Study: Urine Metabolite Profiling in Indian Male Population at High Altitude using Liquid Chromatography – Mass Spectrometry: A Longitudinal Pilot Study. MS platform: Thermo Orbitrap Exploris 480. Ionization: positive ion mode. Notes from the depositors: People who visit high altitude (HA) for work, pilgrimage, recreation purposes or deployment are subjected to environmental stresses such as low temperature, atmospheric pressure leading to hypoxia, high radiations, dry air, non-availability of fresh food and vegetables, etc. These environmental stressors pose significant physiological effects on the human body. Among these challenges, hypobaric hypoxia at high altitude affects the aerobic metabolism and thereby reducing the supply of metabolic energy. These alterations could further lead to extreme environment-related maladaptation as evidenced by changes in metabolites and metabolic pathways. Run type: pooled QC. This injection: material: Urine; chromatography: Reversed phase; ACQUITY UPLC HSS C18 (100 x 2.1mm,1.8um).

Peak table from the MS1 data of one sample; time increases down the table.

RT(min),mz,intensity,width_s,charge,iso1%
8.95,101.0709,3.6e6,14,-,-
9.02,102.1277,9.0e6,9,-,-
9.02,146.0812,3.7e6,4,-,-
9.03,118.0863,7.0e6,8,-,-
9.07,118.0864,6.6e6,6,-,-
9.08,105.0335,3.7e6,9,-,-
9.08,703.5747,2.7e6,71,-,-
9.11,101.0709,4.7e6,12,-,-
9.11,146.0812,3.8e6,7,-,-
9.21,102.1277,1.0e7,14,-,-
9.21,101.0709,5.0e6,4,-,-
9.21,130.0499,3.0e6,29,-,-
9.23,744.5535,4.0e6,69,-,-
9.24,144.1019,3.3e6,8,-,-
9.26,809.5881,9.7e6,68,1,30
9.29,146.0812,3.9e6,34,-,-
9.29,644.4940,3.0e6,6,1,40
9.31,600.4681,4.6e6,6,1,32
9.32,104.0706,7.2e6,10,-,-
9.32,115.0695,7.0e6,44,-,-
9.32,556.4419,6.0e6,6,1,28
9.34,808.5847,1.9e7,66,-,-
9.34,185.1285,6.1e6,48,-,-
9.34,512.4158,5.0e6,6,1,36
9.36,468.3896,3.8e6,6,-,-
9.36,424.3636,3.0e6,5,-,-
9.37,782.5207,2.6e6,65,-,-
9.41,507.2719,1.2e7,5,1,33
9.42,498.4883,1.4e7,4,1,38
9.42,523.2458,9.1e6,5,1,31
9.42,516.3322,8.5e6,5,1,33
9.42,1266.8521,8.4e6,5,1,82
9.42,101.0709,6.6e6,13,-,-
9.42,986.5985,6.4e6,3,1,69
9.42,585.3534,4.2e6,5,1,33
9.42,558.3791,3.1e6,5,1,56
9.44,102.1277,1.2e7,10,-,-
9.47,105.0335,3.4e6,14,-,-
9.49,104.0706,6.1e6,9,-,-
9.49,424.3636,5.1e6,5,1,24
9.49,380.3373,4.9e6,4,1,20
9.49,363.3106,3.5e6,4,1,19
9.49,921.6439,2.6e6,14,-,-
9.51,319.2844,6.6e6,4,1,17
9.51,336.3110,4.5e6,5,1,18
9.51,341.2663,3.3e6,4,-,-
9.51,364.3424,2.7e6,4,-,-
9.54,896.6314,1.8e7,15,-,-
9.54,512.5040,6.3e6,4,1,27
9.54,658.5098,4.8e6,6,1,28
9.54,702.5360,2.5e6,6,1,47
9.55,614.4837,6.2e6,6,1,35
9.55,336.3262,2.8e6,5,1,27
9.57,570.4576,9.1e6,6,1,32
9.57,104.0707,5.1e6,7,-,-
9.59,526.4316,1.3e7,6,1,27
9.59,118.0863,5.5e6,7,-,-
9.60,102.1277,1.4e7,11,-,-
9.60,482.4054,9.5e6,7,1,27
9.60,897.6344,5.1e6,15,-,-
9.62,438.3792,6.5e6,6,1,30
9.62,394.3530,4.4e6,5,1,22
9.64,352.3213,8.2e6,4,1,23
9.64,820.5250,3.2e6,53,-,-
9.64,397.3791,2.5e6,4,1,31
9.65,570.5455,4.9e6,4,1,43
9.67,1308.0815,3.6e6,3,1,87
9.68,101.0709,9.2e6,17,-,-
9.75,102.1277,1.5e7,10,-,-
9.75,118.0863,4.7e6,16,-,-
9.76,540.4989,5.1e6,5,1,33
9.78,146.0812,2.5e6,14,-,-
9.80,129.0659,2.5e6,47,-,-
9.81,338.3419,1.6e7,5,1,26
9.81,540.5353,9.8e6,4,1,36
9.81,356.3525,7.4e6,5,1,20
9.81,469.4116,4.4e6,5,1,24
9.81,510.5248,3.4e6,4,1,38
9.81,378.3345,2.6e6,7,1,24
9.81,554.4264,2.6e6,6,1,31
9.81,401.4105,2.5e6,5,1,25
9.83,540.4473,4.9e6,6,1,30
9.83,584.4733,3.0e6,7,1,39
9.83,510.4003,2.4e6,5,1,29
9.85,496.4211,5.6e6,6,1,27
9.85,452.3949,4.4e6,6,1,22
9.86,466.5349,7.6e6,4,1,36
9.86,408.3687,2.5e6,6,1,25
9.88,804.5509,1.6e7,59,1,47
9.88,136.0482,9.3e6,5,1,4
9.88,748.4550,3.3e6,5,1,48
9.88,861.5141,2.9e6,5,1,82
9.88,353.2664,2.5e6,4,-,-
9.91,554.1761,1.2e7,5,1,45
9.91,371.1014,3.9e6,5,-,-
9.94,598.5769,8.0e6,4,1,43
9.96,102.1277,2.0e7,11,-,-
9.99,101.0709,1.2e7,20,-,-
9.99,166.0975,2.8e6,58,-,-
10.04,101.0710,1.2e7,3,-,-
